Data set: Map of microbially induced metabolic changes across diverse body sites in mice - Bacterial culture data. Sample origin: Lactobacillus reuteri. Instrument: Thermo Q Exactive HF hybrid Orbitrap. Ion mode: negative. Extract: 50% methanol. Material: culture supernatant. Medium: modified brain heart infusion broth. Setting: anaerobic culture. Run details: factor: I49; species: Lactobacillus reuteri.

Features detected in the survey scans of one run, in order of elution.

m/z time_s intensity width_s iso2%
478.850 388 4.8e4 25 -
352.085 388 2.5e4 12 -
399.094 388 2.0e4 32 -
112.995 389 3.6e4 5 -
259.918 389 1.3e4 29 -
417.885 389 1.3e4 13 -
306.156 389 2.4e4 4 -
432.855 389 2.4e4 12 -
444.933 389 1.4e4 11 -
352.161 389 1.4e4 3 -
330.898 389 1.2e4 15 -
334.918 390 7.9e4 23 -
94.980 390 4.0e4 5 -
112.991 390 3.0e4 17 -
534.065 390 2.9e4 23 -
704.804 390 2.9e4 19 -
427.181 390 2.1e4 5 -
569.018 390 1.4e4 4 -
192.928 390 3.9e4 5 -
112.977 390 3.3e4 3 -
162.968 390 1.4e4 4 -
112.963 391 8.8e4 6 -
365.056 391 4.6e4 6 -
554.854 391 2.4e4 21 -
501.031 391 1.8e4 5 -
185.056 391 1.8e4 6 -
319.051 391 1.5e4 4 -
112.665 391 1.3e4 6 -
313.043 391 1.2e4 4 -
517.004 391 1.2e4 3 -
300.191 392 6.3e4 13 -
433.043 392 3.1e4 4 -
368.179 392 2.3e4 13 -
449.017 392 1.4e4 6 -
550.039 392 1.4e4 12 -
437.275 392 1.3e4 14 -
113.007 392 5.4e4 6 -
500.842 392 3.5e4 14 -
420.072 392 3.2e4 26 -
614.824 392 3.1e4 23 -
486.867 392 3.1e4 20 -
350.892 392 2.9e4 16 -
112.993 392 2.5e4 11 -
279.134 392 1.6e4 5 -
485.872 392 1.5e4 21 -
621.846 392 1.2e4 7 -
280.907 393 9.7e4 25 -
112.978 393 3.2e4 8 -
112.975 393 2.5e4 4 -
376.946 393 1.6e4 27 -
327.134 393 1.3e4 4 -
123.911 394 4.6e4 9 -
179.055 394 4.1e4 7 -
355.161 394 2.5e4 5 -
625.333 394 2.1e4 9 -
198.944 394 1.7e4 19 -
190.842 394 1.4e4 14 -
212.920 394 1.2e4 9 -
410.863 395 9.7e4 27 -
102.948 395 9.4e4 12 -
266.931 395 6.5e4 25 -
466.077 395 6.5e4 27 -
342.876 395 5.6e4 32 -
333.924 395 5.4e4 23 -
568.829 395 3.2e4 20 -
112.978 395 2.7e4 8 -
636.817 395 2.7e4 20 -
418.879 395 2.6e4 21 -
482.051 395 2.1e4 12 -
426.837 395 1.7e4 11 -
266.937 395 1.6e4 23 -
306.093 395 1.3e4 13 -
542.244 395 1.2e4 3 -
192.928 395 4.1e4 7 -
268.177 395 3.2e4 5 -
488.059 395 2.7e4 25 -
281.110 396 5.0e4 5 -
546.837 396 3.6e4 25 -
414.064 396 2.8e4 12 -
256.093 396 2.7e4 4 -
112.977 396 2.5e4 4 -
112.995 396 2.2e4 3 -
364.868 396 1.7e4 11 -
417.085 396 1.4e4 4 -
98.906 396 1.4e4 9 -
349.098 397 1.9e4 4 -
282.905 397 1.4e4 11 -
389.145 397 1.2e4 3 -
130.963 397 1.2e4 9 -
494.824 397 1.2e4 13 -
112.963 397 1.1e5 4 -
159.869 397 1.1e5 11 -
112.978 397 2.0e4 4 -
397.244 397 2.0e4 21 -
458.866 398 9.4e4 2 -
526.853 398 7.9e4 2 -
510.879 398 7.3e4 2 -
376.902 398 5.9e4 2 -
384.860 398 5.0e4 2 -
324.888 398 4.9e4 3 -
392.876 398 4.4e4 2 -
226.801 398 4.3e4 9 -
338.865 398 4.0e4 3 -
329.110 398 4.0e4 3 -
248.886 398 3.9e4 4 -
256.901 398 3.7e4 3 -
316.873 398 3.3e4 3 -
406.852 398 3.3e4 2 -
226.799 398 2.2e4 14 -
228.798 398 1.7e4 11 -
312.863 399 7.9e4 2 -
356.844 399 5.5e4 3 -
314.860 399 4.8e4 3 -
366.873 399 4.3e4 2 -
370.821 399 3.6e4 2 -
440.805 399 2.0e4 3 -
136.909 399 8.1e4 19 -
125.873 399 7.3e4 8 -
160.880 399 6.0e4 4 -
94.907 399 4.8e4 3 -
127.870 399 4.6e4 8 -
203.843 399 1.2e4 7 -
181.837 400 8.9e4 5 -
179.840 400 7.8e4 5 -
200.805 400 6.5e4 6 -
219.844 400 6.3e4 4 -
221.841 400 4.0e4 4 -
163.846 400 2.6e4 8 -
265.850 400 2.6e4 4 -
261.812 400 2.4e4 4 -
286.139 400 2.3e4 11 -
197.755 400 2.2e4 6 -
220.797 400 2.1e4 8 -
92.919 400 1.8e4 4 -
120.928 400 1.4e4 16 -
356.755 400 1.3e4 7 -
319.081 400 1.3e4 3 -
460.646 400 1.1e5 8 -
458.649 400 1.1e5 8 -
456.652 400 5.2e4 6 -
574.566 400 4.7e4 9 -
474.623 400 4.3e4 8 -
440.678 400 4.0e4 8 -
221.902 400 3.8e4 11 -
478.617 400 3.8e4 9 -
240.792 400 3.2e4 7 -
448.666 400 3.1e4 7 -
391.137 400 2.9e4 5 -
184.831 400 2.8e4 5 -
355.161 400 2.7e4 6 -
183.834 400 2.3e4 5 -
650.495 400 2.3e4 5 -
390.708 400 2.3e4 10 -
297.100 400 1.7e4 3 -
618.547 400 1.5e4 8 -
492.719 400 1.4e4 4 -
205.886 400 1.4e4 3 -
654.489 400 1.3e4 7 -
316.721 400 1.3e4 5 -
338.710 400 1.3e4 5 -
566.579 400 1.2e4 5 -
298.750 401 8.9e4 8 -
382.719 401 6.7e4 10 -
253.826 401 5.4e4 4 -
594.534 401 4.2e4 7 -
242.789 401 3.0e4 7 -
590.539 401 2.9e4 7 -
472.625 401 2.5e4 5 -
182.834 401 2.5e4 5 -
218.800 401 2.4e4 6 -
406.681 401 2.4e4 8 -
180.859 401 1.9e4 8 -
244.786 401 1.6e4 8 -
455.690 401 1.5e4 3 -
199.856 401 1.4e4 4 -
588.542 401 1.4e4 5 -
638.515 401 1.3e4 6 -
450.735 401 1.2e4 2 -
228.812 402 1.1e5 9 -
444.672 402 1.0e5 10 -
346.726 402 9.0e4 9 -
170.854 402 7.4e4 8 -
302.744 402 7.4e4 9 -
398.693 402 7.1e4 8 -
520.601 402 6.9e4 10 -
576.563 402 6.7e4 8 -
418.661 402 6.4e4 8 -
476.620 402 6.2e4 7 -
209.833 402 5.3e4 8 -
534.578 402 5.0e4 8 -
536.575 402 4.7e4 6 -
592.537 402 4.3e4 7 -
136.861 402 4.2e4 8 -
522.598 402 4.0e4 10 -
420.658 402 3.7e4 7 -
464.640 402 3.2e4 8 -
495.947 402 2.9e4 9 -
414.667 402 2.8e4 8 -
558.592 402 2.6e4 10 -
538.572 402 2.5e4 8 -
138.906 402 2.3e4 19 -
497.675 402 2.1e4 4 -
230.809 402 2.1e4 7 -
348.723 402 2.0e4 7 -
437.719 402 2.0e4 3 -
336.713 402 1.8e4 8 -
432.638 402 1.8e4 5 -
608.511 402 1.8e4 4 -
321.074 402 1.7e4 15 -
211.873 402 1.7e4 5 -
513.649 402 1.6e4 3 -
571.607 402 1.6e4 3 -
499.672 402 1.6e4 4 -
222.794 402 1.5e4 7 -
530.584 402 1.4e4 7 -
494.591 402 1.2e4 5 -
511.920 402 1.2e4 8 -
263.844 402 1.2e4 3 -
358.706 402 8.2e4 7 -
462.643 402 7.6e4 8 -
360.703 402 6.9e4 7 -
516.607 402 6.7e4 9 -
500.633 402 6.3e4 10 -
416.664 402 6.1e4 7 -
112.897 402 5.8e4 8 -
156.877 402 4.7e4 9 -
532.581 402 4.0e4 7 -
356.709 402 3.8e4 7 -
332.749 402 3.3e4 10 -
652.492 402 2.8e4 5 -
164.796 402 2.5e4 3 -
102.937 402 2.4e4 7 -
506.624 402 2.4e4 10 -
138.859 402 2.2e4 7 -
394.007 402 1.9e4 8 -
553.905 402 1.7e4 11 -
490.596 402 1.7e4 5 -
498.636 402 1.7e4 11 -
582.554 402 1.6e4 8 -
177.912 402 1.6e4 9 -
170.855 402 1.4e4 4 -
492.594 402 1.4e4 8 -
178.858 402 1.4e4 5 -
199.752 402 1.3e4 7 -
441.713 402 1.2e4 4 -
80.975 403 1.1e5 8 -
518.604 403 9.2e4 10 -
442.675 403 9.0e4 9 -
378.033 403 8.9e4 12 68
214.835 403 7.2e4 10 -
404.684 403 7.2e4 10 -
502.630 403 7.2e4 11 -
388.711 403 6.9e4 10 -
274.791 403 4.4e4 10 -
580.557 403 3.7e4 8 -
304.741 403 3.0e4 7 -
362.700 403 2.8e4 6 -
514.610 403 2.3e4 10 -
290.765 403 2.3e4 8 -
564.583 403 2.2e4 9 -
596.531 403 2.1e4 8 -
572.568 403 2.0e4 8 -
480.614 403 2.0e4 8 -
453.962 403 2.0e4 5 -
322.935 403 2.0e4 8 -
177.859 403 1.8e4 5 -
324.932 403 1.8e4 7 -
524.595 403 1.5e4 6 -
434.635 403 1.5e4 7 -
692.479 403 1.4e4 4 -
620.544 403 1.4e4 8 -
414.713 403 1.3e4 9 -
382.027 403 1.3e4 11 -
120.927 403 7.4e4 17 -
446.669 403 6.3e4 10 -
504.627 403 5.9e4 10 -
334.790 403 5.2e4 14 -
578.560 403 5.1e4 10 -
236.844 403 4.9e4 15 -
82.972 403 4.8e4 10 -
560.589 403 4.6e4 10 -
435.991 403 4.5e4 11 -
200.047 403 2.4e4 3 -
634.521 403 2.3e4 6 -
636.518 403 2.2e4 9 -
92.935 403 1.9e4 7 -
472.671 403 1.6e4 7 -
497.944 403 1.5e4 11 -
408.722 403 1.5e4 12 -
456.698 403 1.4e4 9 -
610.507 403 1.4e4 7 -
223.899 403 1.4e4 7 -
368.734 403 1.3e4 12 -
569.879 403 1.3e4 7 -
94.932 403 1.2e4 7 -
222.029 404 8.7e4 6 -
289.943 404 6.1e4 5 -
338.784 404 5.2e4 13 -
352.761 404 4.4e4 12 -
437.988 404 4.1e4 12 -
299.972 404 3.6e4 5 -
429.197 404 3.5e4 4 -
354.758 404 2.9e4 12 -
224.026 404 2.7e4 5 -
324.912 404 2.4e4 4 -
164.875 404 2.2e4 8 -
521.184 404 2.2e4 3 -
468.677 404 2.2e4 9 -
290.016 404 2.1e4 7 -
340.781 404 2.1e4 10 -
92.934 404 1.8e4 7 -
326.909 404 1.8e4 4 -
455.860 404 1.6e4 4 -
328.113 404 1.6e4 4 -
426.693 404 1.6e4 11 -
451.965 404 1.3e4 10 -
291.940 405 3.9e4 5 -
350.764 405 2.8e4 13 -
84.009 405 2.7e4 14 -
147.044 405 2.3e4 5 -
248.032 405 2.2e4 5 -
217.864 405 2.1e4 5 -
493.950 405 2.0e4 10 -
310.000 405 1.7e4 5 -
439.985 405 1.6e4 10 -
257.113 405 1.3e4 5 -
419.155 405 1.6e4 3 -
94.908 406 5.9e4 7 -
183.847 406 4.6e4 3 -
562.586 406 3.1e4 10 -
215.867 406 2.8e4 9 -
185.844 406 2.2e4 5 -
92.944 407 7.7e4 4 -
94.942 407 5.2e4 6 -
234.847 407 4.8e4 15 -
300.045 407 3.6e4 7 -
410.719 407 3.4e4 12 -
470.674 407 2.6e4 9 -
633.323 407 2.4e4 10 -
525.246 407 1.5e4 5 -
358.003 407 1.3e4 6 -
279.108 407 9.5e4 6 -
300.119 407 5.4e4 4 -
204.042 407 3.1e4 5 -
489.270 407 2.9e4 7 -
341.145 407 2.1e4 4 -
336.095 407 1.9e4 4 -
450.706 407 1.3e4 7 -
336.787 408 9.1e4 12 -
394.745 408 4.0e4 10 -
452.704 408 2.6e4 9 -
454.701 408 2.3e4 9 -
418.751 408 1.5e4 9 -
422.745 408 1.3e4 8 -
294.802 408 8.3e4 14 -
366.178 408 4.9e4 5 -
296.799 408 4.4e4 14 -
396.742 408 3.3e4 10 -
412.716 408 2.6e4 12 -
282.822 408 2.4e4 14 -
292.925 408 2.2e4 3 -
119.946 408 2.2e4 16 -
104.961 408 2.0e4 18 -
290.927 408 1.7e4 3 -
462.732 408 1.6e4 9 -
238.841 408 1.6e4 14 -
368.175 408 1.5e4 4 -
164.909 408 1.5e4 16 -
517.184 408 1.4e4 10 -
357.213 408 1.3e4 4 -
176.889 408 1.3e4 10 -
398.739 408 1.3e4 9 -
318.808 408 1.2e4 9 -
495.203 408 1.2e4 3 -
280.825 409 1.1e5 14 -
162.912 409 1.0e5 17 -
315.035 409 9.0e4 5 31
330.202 409 8.4e4 6 -
302.834 409 7.4e4 11 -
222.867 409 7.3e4 15 -
304.831 409 6.6e4 9 -
346.815 409 6.0e4 8 -
290.854 409 5.9e4 11 -
344.818 409 4.9e4 9 -
103.960 409 4.2e4 19 -
337.017 409 4.1e4 5 -
362.789 409 3.1e4 9 -
102.976 409 3.1e4 13 -
348.813 409 3.0e4 9 -
420.748 409 2.7e4 6 -
392.748 409 2.3e4 9 -
430.777 409 2.1e4 9 -
235.108 409 2.0e4 5 -
406.771 409 1.8e4 7 -
402.777 409 1.8e4 8 -
455.189 409 1.7e4 4 -
364.786 409 1.5e4 10 -
528.633 409 1.4e4 7 -
372.993 409 1.3e4 5 -
488.735 409 1.3e4 8 -
